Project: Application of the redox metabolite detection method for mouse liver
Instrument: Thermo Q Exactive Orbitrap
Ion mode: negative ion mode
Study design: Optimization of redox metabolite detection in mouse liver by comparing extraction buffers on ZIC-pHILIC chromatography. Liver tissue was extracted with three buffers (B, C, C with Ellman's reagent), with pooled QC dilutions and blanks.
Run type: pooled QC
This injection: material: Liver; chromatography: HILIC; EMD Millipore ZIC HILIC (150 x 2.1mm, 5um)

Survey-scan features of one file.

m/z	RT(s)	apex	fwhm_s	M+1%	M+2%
460.331	272	3.2e4	32	-	-
454.318	272	2.8e4	56	-	-
268.236	272	2.7e4	27	-	-
130.051	272	2.7e4	18	-	-
148.994	272	2.6e4	9	-	-
100.041	272	2.6e4	41	-	-
77.970	272	2.1e4	50	-	-
125.061	272	2.1e4	11	-	-
199.018	272	2.0e4	11	-	-
339.328	272	1.9e4	30	-	-
126.020	272	1.9e4	6	-	-
490.939	272	1.8e4	14	-	-
179.056	272	1.8e4	6	-	-
206.047	272	1.8e4	9	-	-
246.019	272	1.5e4	4	-	-
166.958	272	1.5e4	9	-	-
236.174	272	1.5e4	21	-	-
134.973	272	1.5e4	6	-	-
384.975	274	9.1e4	18	16	-
145.051	274	8.5e4	36	-	-
269.039	274	8.4e4	18	-	-
175.025	274	2.1e4	15	-	-
96.970	276	2.1e4	20	-	-
262.153	276	1.7e4	9	-	-
201.077	276	1.7e4	9	-	-
112.999	276	1.7e4	6	-	-
253.145	276	1.7e4	12	-	-
245.015	277	8.8e4	21	-	-
229.016	277	8.2e4	20	-	-
181.051	277	8.1e4	20	-	-
194.906	277	6.1e4	18	-	-
131.036	277	4.6e4	8	-	-
232.925	277	4.0e4	15	-	-
414.097	277	3.9e4	20	-	-
149.995	277	3.4e4	53	-	-
154.943	277	3.4e4	72	-	-
313.165	277	3.0e4	9	-	-
167.038	277	2.5e4	17	-	-
372.957	277	2.2e4	6	-	-
165.997	277	2.1e4	51	-	-
499.971	277	1.9e4	6	-	-
156.943	279	3.4e4	12	-	-
105.056	279	2.3e4	14	-	-
144.976	279	2.2e4	17	-	-
113.097	279	1.8e4	9	-	-
212.075	279	1.7e4	9	-	-
285.271	279	1.6e4	9	-	-
396.970	280	5.9e4	17	-	-
191.020	280	3.1e4	27	-	-
197.032	280	2.9e4	39	-	-
230.008	280	2.8e4	20	-	-
170.082	280	2.3e4	30	-	-
381.232	280	1.8e4	9	-	-
235.134	280	1.8e4	8	-	-
432.921	280	1.8e4	14	-	-
154.088	282	6.3e4	72	-	-
169.087	282	5.1e4	308	-	-
191.108	282	2.3e4	18	-	-
151.051	282	2.0e4	12	-	-
464.991	282	1.7e4	5	-	-
260.987	282	1.7e4	8	-	-
130.993	282	1.6e4	8	-	-
431.030	282	1.5e4	11	-	-
162.960	283	6.9e4	12	-	-
131.036	283	3.8e4	11	-	-
207.139	283	3.5e4	121	-	-
234.158	283	3.0e4	10	-	-
182.010	283	2.5e4	72	-	-
157.051	283	2.4e4	12	-	-
94.984	283	2.3e4	8	-	-
265.163	283	1.8e4	30	-	-
457.943	284	1.8e4	11	-	-
337.206	285	3.2e4	6	-	-
94.993	285	3.1e4	72	-	-
252.073	285	2.6e4	15	-	-
292.192	285	2.2e4	9	-	-
211.134	285	2.0e4	17	-	-
139.989	285	1.7e4	6	-	-
236.979	285	1.7e4	21	-	-
341.115	285	1.6e4	29	-	-
119.050	285	1.5e4	9	-	-
220.936	286	4.7e4	8	-	-
294.180	286	4.2e4	124	-	-
192.103	286	2.2e4	9	-	-
235.954	286	2.1e4	23	-	-
426.860	286	1.7e4	6	-	-
142.051	286	1.6e4	6	-	-
234.150	286	1.5e4	8	-	-
114.020	288	2.2e4	8	-	-
97.030	288	1.7e4	23	-	-
280.207	289	1.5e4	32	-	-
199.098	289	3.3e4	161	-	-
143.035	289	2.9e4	68	-	-
125.061	289	2.8e4	20	-	-
465.305	289	2.1e4	34	-	-
130.087	289	1.6e4	6	-	-
166.044	289	1.6e4	8	-	-
236.079	289	1.6e4	14	-	-
131.036	291	3.4e4	20	-	-
188.093	291	1.9e4	14	-	-
83.025	291	1.8e4	17	-	-
259.955	291	1.7e4	9	-	-
790.942	292	6.7e4	6	-	-
426.938	292	4.7e4	6	-	-
279.039	292	3.1e4	16	-	-
321.211	292	2.1e4	37	-	-
83.014	292	1.8e4	20	-	-
509.218	292	1.7e4	11	-	-
130.051	292	1.7e4	9	-	-
267.160	292	1.6e4	6	-	-
126.093	292	1.6e4	11	-	-
266.048	292	1.5e4	15	-	-
305.037	293	4.8e4	18	-	-
394.993	293	3.6e4	6	-	-
93.019	294	4.4e4	27	-	-
107.036	294	3.0e4	8	-	-
213.016	294	2.3e4	14	-	-
192.103	294	2.2e4	9	-	-
230.990	294	2.1e4	8	-	-
267.144	294	2.0e4	6	-	-
372.067	294	1.9e4	12	-	-
282.911	294	1.9e4	10	-	-
139.077	294	1.8e4	12	-	-
94.038	294	1.6e4	8	-	-
249.049	294	1.5e4	8	-	-
162.960	295	8.1e4	6	-	-
174.099	295	3.3e4	17	-	-
254.698	295	2.8e4	15	-	-
140.035	295	2.1e4	12	-	-
371.009	295	2.0e4	12	-	-
112.999	295	1.8e4	12	-	-
123.020	295	1.7e4	9	-	-
482.349	295	1.6e4	5	-	-
172.143	297	4.6e4	290	-	-
93.001	297	4.4e4	95	-	-
112.023	297	2.9e4	18	-	-
163.077	297	2.2e4	18	-	-
293.143	297	1.9e4	17	-	-
247.170	297	1.6e4	20	-	-
201.077	297	1.5e4	17	-	-
307.062	298	3.2e4	17	-	-
159.103	298	2.4e4	56	-	-
259.921	298	2.0e4	6	-	-
221.155	298	2.0e4	3	-	-
166.041	300	3.8e4	134	-	-
221.182	300	3.4e4	15	-	-
167.038	300	2.4e4	30	-	-
123.057	300	2.2e4	17	-	-
173.119	300	1.6e4	6	-	-
253.145	300	1.6e4	7	-	-
156.943	301	3.8e4	14	-	-
117.056	301	3.7e4	184	-	-
144.976	301	2.7e4	12	-	-
341.196	301	2.4e4	5	-	-
94.977	301	2.2e4	6	-	-
130.096	301	1.7e4	32	-	-
313.931	301	1.6e4	15	-	-
242.176	301	1.5e4	21	-	-
152.035	303	2.9e4	103	-	-
166.958	303	2.1e4	11	-	-
113.097	303	1.8e4	21	-	-
818.560	303	1.8e4	15	-	-
141.019	303	1.7e4	6	-	-
123.009	303	1.6e4	14	-	-
72.970	303	1.6e4	8	-	-
134.973	303	1.5e4	8	-	-
156.030	304	2.8e4	26	-	-
249.171	304	2.2e4	11	-	-
227.129	304	2.2e4	26	-	-
97.030	304	2.0e4	11	-	-
130.051	304	1.9e4	15	-	-
163.040	304	1.8e4	11	-	-
240.059	304	1.8e4	13	-	-
292.192	304	1.7e4	9	-	-
295.885	304	1.6e4	6	-	-
141.056	306	2.3e4	47	-	-
305.249	306	1.8e4	6	-	-
123.045	306	1.6e4	15	-	-
156.943	307	3.8e4	6	-	-
133.066	307	2.5e4	36	-	-
197.958	307	2.2e4	30	-	-
162.093	307	2.1e4	42	-	-
179.056	307	2.1e4	21	-	-
297.280	307	2.0e4	12	-	-
175.025	307	1.6e4	14	-	-
223.076	307	1.5e4	4	-	-
126.020	309	2.3e4	15	-	-
235.954	309	2.3e4	12	-	-
142.051	309	1.9e4	9	-	-
123.020	309	1.9e4	9	-	-
421.227	309	1.9e4	5	-	-
132.868	309	1.8e4	6	-	-
247.170	309	1.7e4	5	-	-
200.020	310	5.5e4	20	-	-
131.036	310	3.0e4	18	-	-
236.096	310	2.0e4	18	-	-
206.047	310	2.0e4	17	-	-
250.152	310	1.6e4	5	-	-
113.036	310	1.5e4	11	-	-
197.006	312	2.2e4	20	-	-
336.899	312	2.1e4	7	-	-
94.978	312	2.0e4	11	-	-
180.034	312	1.9e4	26	-	-
119.050	312	1.6e4	11	-	-
206.163	312	1.5e4	6	-	-
156.943	313	4.5e4	8	-	-
160.062	313	3.6e4	30	-	-
211.134	313	3.0e4	154	-	-
213.143	313	2.4e4	60	-	-
273.976	313	1.9e4	6	-	-
151.051	313	1.6e4	14	-	-
91.029	315	8.0e4	23	-	-
91.040	315	6.8e4	24	-	-
157.013	315	4.9e4	18	-	-
188.045	315	3.8e4	18	-	-
298.157	315	3.2e4	8	-	-
201.113	315	2.6e4	51	-	-
166.958	315	2.0e4	12	-	-
341.196	315	1.6e4	8	-	-
123.045	315	1.5e4	6	-	-
131.035	316	3.0e4	15	-	-
130.931	316	2.9e4	12	-	-
212.075	316	2.5e4	17	-	-
85.004	316	2.0e4	8	-	-
163.077	316	1.6e4	14	-	-
254.698	316	1.5e4	5	-	-
147.030	318	8.9e4	41	-	-
220.009	318	2.4e4	6	-	-
282.911	318	2.0e4	7	-	-
126.093	318	1.8e4	12	-	-
191.108	318	1.7e4	9	-	-
101.981	318	1.7e4	8	-	-
89.047	318	1.5e4	14	-	-
153.092	319	2.9e4	94	-	-
123.999	319	2.6e4	20	-	-
83.014	319	2.2e4	26	-	-
134.973	319	2.0e4	23	-	-
297.917	319	1.9e4	11	-	-
145.087	319	1.9e4	26	-	-
295.265	319	1.6e4	18	-	-
122.991	319	1.5e4	17	-	-
194.046	319	1.5e4	6	-	-
213.016	319	1.5e4	8	-	-
221.012	321	4.1e4	5	-	-
125.900	321	2.5e4	17	-	-
180.989	321	2.3e4	35	-	-
313.931	321	1.8e4	8	-	-
303.233	321	1.5e4	8	-	-
275.013	322	2.0e4	9	-	-
307.989	322	3.7e4	3	-	-
308.982	322	2.6e4	5	-	-
80.012	322	2.4e4	45	-	-
123.056	322	2.2e4	21	-	-
295.885	322	1.8e4	11	-	-
139.077	324	2.2e4	23	-	-
206.047	324	1.9e4	11	-	-
201.077	324	1.8e4	14	-	-
275.004	324	1.8e4	22	-	-
74.994	324	1.8e4	9	-	-
260.929	325	3.3e4	12	-	-
96.985	325	3.2e4	48	-	-
283.256	325	2.6e4	14	-	-
183.968	325	2.4e4	63	-	-
213.150	325	2.2e4	30	-	-
426.860	325	2.0e4	19	-	-
112.999	325	1.7e4	36	-	-
312.011	325	1.6e4	6	-	-
321.001	325	1.5e4	21	-	-
162.960	327	9.2e4	23	-	-
150.002	327	4.1e4	92	-	-
127.040	327	3.4e4	23	-	-
144.976	327	2.7e4	78	-	-
101.981	327	1.9e4	27	-	-
130.993	327	1.7e4	9	-	-
140.966	327	1.5e4	9	-	-
123.045	327	1.5e4	8	-	-
230.010	328	3.0e4	12	-	-
136.974	328	2.8e4	39	-	-
386.973	328	2.6e4	17	-	-
138.942	328	2.4e4	74	-	-
207.945	328	1.8e4	12	-	-
365.995	330	6.6e4	20	16	-
266.151	330	5.2e4	18	-	-
426.938	330	4.6e4	4	-	-
131.036	330	4.2e4	12	-	-
260.993	330	4.1e4	4	-	-
366.987	330	3.7e4	17	-	-
165.997	330	3.1e4	29	-	-
294.135	330	2.6e4	8	-	-
178.992	330	2.4e4	6	-	-
223.077	330	2.4e4	8	-	-
522.911	330	2.4e4	3	-	-
174.955	330	2.0e4	6	-	-
170.997	330	1.8e4	27	-	-
343.967	330	1.8e4	6	-	-
241.020	330	1.8e4	20	-	-
417.951	330	1.6e4	5	-	-
275.979	330	1.5e4	5	-	-
159.103	331	2.2e4	32	-	-
319.899	331	2.1e4	7	-	-
130.051	331	1.8e4	29	-	-
140.035	331	1.7e4	6	-	-
213.016	331	1.7e4	8	-	-
96.009	333	2.7e4	15	-	-
175.025	333	2.0e4	11	-	-
109.041	333	1.9e4	17	-	-
122.036	333	1.6e4	17	-	-
141.056	333	1.5e4	11	-	-
416.842	333	1.5e4	4	-	-
142.051	334	1.9e4	8	-	-
130.931	334	1.9e4	17	-	-
239.129	334	1.6e4	9	-	-
131.091	336	5.1e4	21	-	-
244.985	336	2.5e4	12	-	-
191.108	336	2.4e4	17	-	-
197.958	336	2.0e4	33	-	-
83.025	336	1.6e4	8	-	-
416.947	337	7.7e4	3	-	-
456.940	337	3.0e4	3	-	-
426.938	337	2.9e4	3	-	-
260.993	337	2.7e4	5	-	-
522.911	337	1.8e4	3	-	-
362.993	337	1.5e4	17	-	-
193.072	337	8.6e4	20	-	-
156.943	337	5.0e4	8	-	-
310.878	337	3.3e4	35	-	-
166.958	337	2.1e4	26	-	-
137.105	339	2.8e4	21	-	-
236.174	339	1.8e4	8	-	-
258.921	340	7.6e4	75	-	-
93.019	340	3.2e4	6	-	-
125.024	342	3.1e4	83	-	-
179.056	342	2.4e4	21	-	-
174.955	342	1.8e4	21	-	-
416.842	342	1.5e4	17	-	-
196.073	343	5.8e4	17	-	-
109.041	343	1.8e4	9	-	-
163.077	343	1.8e4	12	-	-
182.989	343	1.8e4	23	-	-
280.207	343	1.6e4	30	-	-
162.961	345	7.7e4	9	-	-
156.943	345	6.3e4	6	-	-
217.083	345	4.2e4	17	-	-
203.542	345	3.4e4	14	-	-
112.040	345	3.2e4	57	-	-
180.989	345	2.7e4	48	-	-
173.118	345	2.2e4	14	-	-
192.103	345	1.9e4	41	-	-
94.977	345	1.7e4	12	-	-
137.987	345	1.6e4	14	-	-
372.067	345	1.6e4	24	-	-
188.093	345	1.6e4	6	-	-
247.170	345	1.6e4	10	-	-
165.092	345	1.5e4	6	-	-
121.066	345	1.5e4	12	-	-
132.868	346	2.0e4	15	-	-
134.973	346	1.9e4	21	-	-
297.917	346	1.7e4	26	-	-
259.955	346	1.6e4	9	-	-
295.228	346	1.6e4	5	-	-
268.924	346	1.5e4	11	-	-
280.903	348	3.5e4	45	-	-
408.091	348	2.7e4	14	-	-
170.083	348	2.4e4	41	-	-
151.051	348	1.9e4	20	-	-
292.192	348	1.9e4	14	-	-
119.035	348	1.8e4	15	-	-
97.030	348	1.7e4	30	-	-
83.025	348	1.6e4	14	-	-
186.115	348	1.6e4	6	-	-
307.265	348	1.5e4	11	-	-
197.082	348	1.5e4	9	-	-
341.115	348	1.5e4	24	-	-
397.964	349	2.1e4	3	-	-
96.009	349	3.2e4	18	-	-
93.019	349	2.9e4	18	-	-
123.009	349	2.2e4	20	-	-
180.958	349	2.0e4	48	-	-
141.056	349	1.9e4	12	-	-
139.051	349	1.7e4	9	-	-
330.069	349	1.6e4	9	-	-
166.015	349	1.6e4	6	-	-
156.943	351	4.8e4	5	-	-
155.072	351	3.4e4	258	-	-
312.011	351	1.7e4	8	-	-
140.035	351	1.7e4	18	-	-
280.207	351	1.7e4	9	-	-
197.155	351	1.6e4	12	-	-
225.150	351	1.6e4	6	-	-
395.020	352	4.5e4	12	-	-
220.936	352	4.3e4	5	-	-
269.078	352	3.5e4	17	-	-
142.999	352	3.2e4	6	-	-
221.182	352	3.1e4	7	-	-
435.013	352	2.5e4	11	-	-
94.978	352	2.1e4	9	-	-
283.256	352	1.9e4	17	-	-
291.160	352	1.8e4	8	-	-
164.955	352	1.8e4	20	-	-
329.048	354	5.2e4	20	-	-
